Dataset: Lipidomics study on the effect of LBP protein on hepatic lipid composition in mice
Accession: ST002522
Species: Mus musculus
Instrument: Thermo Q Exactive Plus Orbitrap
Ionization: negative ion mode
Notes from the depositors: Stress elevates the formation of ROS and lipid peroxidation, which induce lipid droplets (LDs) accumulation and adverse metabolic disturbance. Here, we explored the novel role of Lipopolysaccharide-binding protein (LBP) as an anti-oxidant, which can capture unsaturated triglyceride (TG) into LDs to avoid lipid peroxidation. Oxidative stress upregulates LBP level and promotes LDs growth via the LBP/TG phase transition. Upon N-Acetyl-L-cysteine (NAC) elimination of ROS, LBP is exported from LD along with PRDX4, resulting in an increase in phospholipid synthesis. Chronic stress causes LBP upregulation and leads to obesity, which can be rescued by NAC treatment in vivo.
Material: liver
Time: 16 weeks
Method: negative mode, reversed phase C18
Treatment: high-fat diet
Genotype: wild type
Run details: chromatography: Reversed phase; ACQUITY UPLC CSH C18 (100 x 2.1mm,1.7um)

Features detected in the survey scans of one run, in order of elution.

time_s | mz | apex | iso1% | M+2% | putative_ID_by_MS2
668 | 886.5133 | 9.4e5 | 48 | 14 |
668 | 776.5555 | 8.3e5 | 50 | - | C45H80NO7P [M-H]-
668 | 848.5389 | 5.6e5 | 45 | - |
668 | 954.5016 | 5.3e5 | 47 | - |
674 | 806.5876 | 4.8e6 | 48 | 13 |
674 | 874.5746 | 1.3e6 | 50 | 12 |
674 | 942.5620 | 5.5e5 | 55 | 16 |
677 | 829.6400 | 2.2e6 | 51 | 15 | SM 40:2;O2, C45H89N2O6P [M+HCOO]-
677 | 1468.8808 | 1.6e6 | 80 | 38 |
677 | 897.6271 | 5.5e5 | 45 | - |
678 | 1207.7101 | 5.1e5 | 69 | 31 |
678 | 939.5972 | 5.1e5 | 45 | - |
680 | 803.6240 | 7.5e6 | 51 | 14 | SM 38:1;O2, C43H87N2O6P [M+HCOO]-
680 | 900.5896 | 5.4e6 | 52 | 17 |
680 | 1185.7280 | 2.3e6 | 65 | 27 |
680 | 968.5771 | 1.7e6 | 52 | 18 |
680 | 871.6109 | 1.5e6 | 51 | 14 | C45H89N2NaO10P-
680 | 752.5557 | 6.8e5 | 51 | - |
681 | 832.6026 | 3.3e7 | 51 | 14 |
681 | 822.5746 | 6.3e5 | 62 | 40 |
681 | 206.9708 | 6.2e5 | - | - |
681 | 1036.5641 | 6.1e5 | 54 | 19 |
681 | 293.1737 | 5.0e5 | - | - | C17H25O4-
681 | 256.9532 | 4.6e5 | - | - |
682 | 794.5660 | 4.1e6 | 51 | 15 |
682 | 882.6178 | 2.1e6 | 52 | 16 | PC 40:4, C48H88NO8P [M+HCOO]-
682 | 818.5665 | 7.3e5 | 58 | 20 | PE 42:6, C47H82NO8P [M-H]-
682 | 862.5527 | 6.6e5 | 55 | 15 |
682 | 726.5398 | 5.5e5 | 48 | - | C41H78NO7P [M-H]-
685 | 855.6550 | 1.8e6 | 57 | 16 | SM 42:3;O2, C47H91N2O6P [M+HCOO]-
685 | 768.5502 | 6.9e5 | 46 | 11 | PE 38:3, C43H80NO8P [M-H]-
685 | 923.6425 | 4.9e5 | 47 | 16 |
688 | 829.6401 | 2.3e6 | 53 | 16 | C46H90N2O8P-
689 | 897.6271 | 6.2e5 | 50 | 13 |
693 | 776.5560 | 6.7e5 | 52 | - | C45H80NO7P [M-H]-
695 | 858.6185 | 2.4e6 | 52 | 14 | PC 38:2, C46H88NO8P [M+HCOO]-
695 | 766.5353 | 1.3e6 | 48 | - |
695 | 830.5875 | 6.0e5 | 51 | - |
695 | 804.5717 | 4.8e5 | 48 | - | C43H83NO10P-
696 | 610.5384 | 2.0e6 | 41 | 11 | C37H72NO5-
696 | 692.4446 | 1.5e6 | 39 | 9 |
696 | 600.5098 | 9.4e5 | 38 | 31 |
696 | 926.6059 | 6.1e5 | 47 | 16 |
699 | 316.7368 | 9.3e5 | - | - |
700 | 744.5509 | 7.7e6 | 48 | 12 |
700 | 812.5383 | 1.9e6 | 45 | 12 |
700 | 880.5249 | 8.3e5 | 53 | - |
700 | 948.5127 | 4.5e5 | 48 | - |
703 | 794.5665 | 2.9e6 | 48 | 13 |
703 | 862.5534 | 7.0e5 | 58 | 18 |
704 | 718.4604 | 6.6e5 | 41 | - |
704 | 636.5539 | 4.8e5 | 38 | - | C39H74NO5-
706 | 800.6218 | 1.2e6 | 50 | 14 | C45H86NO10-
706 | 882.5283 | 5.2e5 | 46 | 12 |
709 | 1482.8972 | 2.0e6 | 81 | 37 |
711 | 843.6558 | 1.2e6 | 56 | 16 | SM 41:2;O2, C46H91N2O6P [M+HCOO]-
716 | 817.6401 | 3.8e6 | 49 | 12 | C45H90N2O8P-
716 | 778.5716 | 1.9e6 | 54 | 15 |
716 | 770.5664 | 1.0e6 | 46 | 13 |
716 | 885.6274 | 1.0e6 | 48 | 13 | C46H91N2NaO10P-
716 | 802.5719 | 6.0e5 | 50 | - | C47H82NO7P [M-H]-
717 | 846.5588 | 4.6e5 | 54 | - |
723 | 843.6556 | 4.7e5 | 50 | - | SM 41:2;O2, C46H91N2O6P [M+HCOO]-
724 | 1187.7446 | 6.2e5 | 66 | 28 |
732 | 706.4605 | 4.9e5 | 42 | - |
732 | 520.9068 | 4.8e5 | 10 | - |
734 | 378.9159 | 5.5e5 | - | - |
735 | 384.9329 | 6.6e5 | - | - |
735 | 452.9199 | 6.2e5 | - | - |
736 | 778.5716 | 9.6e5 | 53 | - | C45H82NO7P [M-H]-
736 | 316.9456 | 8.7e5 | - | - |
740 | 846.6631 | 5.3e5 | - | - | C47H92NO11-
742 | 834.6183 | 4.6e5 | 47 | - | PC 36:0, C44H88NO8P [M+HCOO]-
743 | 925.6576 | 3.9e6 | 56 | 17 | C49H95N2NaO10P-
743 | 993.6450 | 1.6e6 | 56 | 20 |
743 | 1061.6318 | 7.7e5 | 60 | 22 |
743 | 860.6334 | 5.7e5 | 52 | 15 | C47H91NO10P-
745 | 857.6702 | 1.7e7 | 56 | 17 | C48H94N2O8P-
745 | 847.6402 | 5.1e5 | - | - |
749 | 831.6546 | 4.2e7 | 52 | 15 |
749 | 899.6415 | 7.8e6 | 55 | 15 |
749 | 771.6297 | 5.3e5 | 54 | 12 |
749 | 207.9135 | 5.0e5 | 14 | - |
749 | 1618.3087 | 4.9e5 | 120 | 49 |
749 | 961.6117 | 4.9e5 | 51 | 22 |
749 | 977.5835 | 4.8e5 | 51 | 27 |
750 | 967.6290 | 2.7e6 | 52 | 15 |
750 | 821.6265 | 1.1e6 | 46 | 40 |
750 | 1035.6162 | 1.1e6 | 55 | 16 |
750 | 889.6128 | 6.2e5 | 48 | 51 |
750 | 293.1736 | 5.3e5 | 20 | - | C17H25O4-
751 | 1103.6023 | 4.7e5 | - | - |
763 | 772.5823 | 9.0e5 | 48 | 12 |
764 | 664.5852 | 1.7e6 | 43 | - | C41H78NO5-
764 | 746.4915 | 1.6e6 | 47 | 10 |
764 | 654.5564 | 8.8e5 | - | - |
767 | 720.4757 | 5.4e6 | 41 | 10 |
767 | 638.5694 | 4.1e6 | 46 | 10 |
767 | 628.5408 | 2.4e6 | 41 | 31 |
767 | 655.5596 | 1.1e6 | - | - |
768 | 854.6681 | 1.1e6 | 54 | 15 | C49H92NO10-
769 | 316.7368 | 8.2e5 | - | - |
771 | 772.5069 | 2.9e6 | 46 | 10 |
771 | 690.6003 | 1.9e6 | 44 | 12 | C43H80NO5-
771 | 680.5715 | 9.8e5 | - | - |
771 | 707.5903 | 4.6e5 | 50 | - |
772 | 828.6528 | 5.6e6 | 52 | 14 |
772 | 910.5592 | 1.9e6 | 49 | 14 |
772 | 818.6241 | 1.8e6 | 52 | 43 |
772 | 896.6396 | 1.3e6 | 50 | 18 |
774 | 681.5748 | 8.2e5 | 46 | 19 |
774 | 378.9158 | 5.8e5 | - | - |
774 | 833.6710 | 4.9e5 | 55 | - | SM 40:0;O2, C45H93N2O6P [M+HCOO]-
775 | 746.4914 | 4.1e6 | 46 | 9 |
775 | 664.5850 | 2.9e6 | 46 | 12 | C41H78NO5-
775 | 654.5563 | 1.6e6 | - | - |
775 | 656.5544 | 6.0e5 | 43 | - |
782 | 845.6705 | 8.5e6 | 51 | 15 | SM 41:1;O2, C46H93N2O6P [M+HCOO]-
782 | 913.6580 | 2.4e6 | 50 | 15 |
782 | 981.6455 | 1.0e6 | 58 | 17 |
782 | 1049.6325 | 5.0e5 | 62 | 17 |
782 | 877.6970 | 4.7e5 | 54 | 18 |
791 | 276.7973 | 4.5e5 | - | - |
794 | 792.5333 | 4.8e5 | 45 | 10 |
795 | 668.5720 | 4.7e5 | - | - |
797 | 760.5070 | 1.4e6 | 46 | 10 |
797 | 678.6006 | 8.6e5 | 50 | 12 | C42H80NO5-
797 | 684.6109 | 6.5e5 | 52 | 13 | C41H82NO6-
798 | 766.5170 | 1.1e6 | 44 | 12 |
801 | 734.4914 | 3.3e6 | 41 | 10 |
801 | 652.5851 | 2.3e6 | 43 | 10 |
801 | 642.5564 | 1.3e6 | 49 | 37 |
801 | 669.5752 | 5.4e5 | 49 | 10 |
805 | 842.6683 | 9.3e5 | 56 | 15 | C48H92NO10-
808 | 760.5069 | 9.3e5 | 47 | 11 |
808 | 678.6005 | 5.0e5 | 52 | - | C42H80NO5-
811 | 726.5554 | 5.0e5 | 54 | 14 |
813 | 859.6859 | 1.3e7 | 53 | 17 |
813 | 927.6734 | 3.3e6 | 54 | 15 |
813 | 995.6608 | 1.5e6 | 52 | 16 |
813 | 1063.6477 | 7.0e5 | 54 | 21 |
813 | 849.6573 | 5.1e5 | 48 | 37 |
822 | 276.7973 | 5.1e5 | - | - |
827 | 692.6156 | 1.1e7 | 50 | 12 | C43H82NO5-
827 | 774.5223 | 1.0e7 | 46 | 11 |
827 | 682.5871 | 5.5e6 | - | - |
827 | 684.5894 | 2.0e6 | 43 | 12 |
827 | 709.6059 | 1.9e6 | 47 | 13 |
827 | 248.9586 | 8.8e5 | - | - |
831 | 683.5902 | 3.9e6 | - | - |
831 | 316.9456 | 1.2e6 | - | - |
831 | 452.9198 | 8.4e5 | 11 | - |
831 | 446.9029 | 4.6e5 | - | - |
832 | 666.6002 | 2.7e7 | 47 | 12 | C41H80NO5-
832 | 748.5064 | 1.7e7 | 47 | 10 |
832 | 656.5716 | 1.2e7 | 47 | 35 |
832 | 384.9328 | 8.8e5 | - | - |
832 | 734.5875 | 6.5e5 | 51 | - | C42H81NNaO7-
832 | 242.9416 | 5.4e5 | - | - |
835 | 856.6832 | 1.9e6 | 55 | 17 | C49H94NO10-
835 | 846.6543 | 5.9e5 | 60 | 39 |
839 | 774.5223 | 1.4e6 | 47 | - |
839 | 682.5870 | 5.9e5 | - | - |
845 | 520.9066 | 6.2e5 | - | - |
846 | 394.8879 | 7.4e5 | - | - |
850 | 776.5383 | 6.3e5 | 44 | - |
853 | 762.5228 | 9.2e5 | 46 | - |
853 | 680.6160 | 6.3e5 | 44 | - |
854 | 750.5226 | 1.5e6 | 44 | 11 |
854 | 668.6163 | 1.1e6 | 48 | 11 | C41H82NO5-
854 | 658.5877 | 5.5e5 | 39 | 38 |
860 | 794.5488 | 8.5e5 | 52 | 11 |
860 | 712.6422 | 5.3e5 | 50 | - | C43H86NO6-
863 | 762.5223 | 6.6e6 | 45 | 10 |
863 | 680.6158 | 5.4e6 | 48 | 11 | C42H82NO5-
863 | 670.5873 | 2.7e6 | 45 | 38 |
863 | 697.6059 | 1.1e6 | 45 | 14 |
890 | 694.6313 | 1.2e7 | 48 | 13 | C43H84NO5-
890 | 776.5378 | 1.1e7 | 48 | 12 |
890 | 684.6027 | 5.7e6 | 47 | 36 |
890 | 711.6215 | 1.9e6 | 48 | 11 |
897 | 794.6176 | 1.3e6 | 61 | 16 |
905 | 790.5542 | 4.9e5 | 44 | - |
906 | 778.5537 | 5.7e5 | 54 | 15 |
906 | 696.6473 | 5.1e5 | 48 | - | C43H86NO5-
916 | 276.7972 | 7.8e5 | - | - |
920 | 1421.9403 | 1.3e6 | 85 | 45 |
924 | 1447.9551 | 1.7e7 | 91 | 44 |
924 | 1469.9370 | 3.1e6 | 88 | 41 |
924 | 231.9297 | 1.5e6 | - | - |
924 | 1537.9251 | 7.2e5 | 99 | 46 |
927 | 354.7019 | 6.4e5 | - | - |
927 | 352.7050 | 6.2e5 | - | - |
927 | 444.6401 | 5.2e5 | - | - |
931 | 1473.9707 | 2.2e6 | 101 | 51 |
931 | 1495.9526 | 6.8e5 | 100 | 80 |
938 | 384.9327 | 5.0e5 | 8 | - |
939 | 276.7972 | 7.9e5 | - | - |
939 | 452.9197 | 4.5e5 | - | - |
942 | 1423.9555 | 7.9e5 | 97 | 43 |
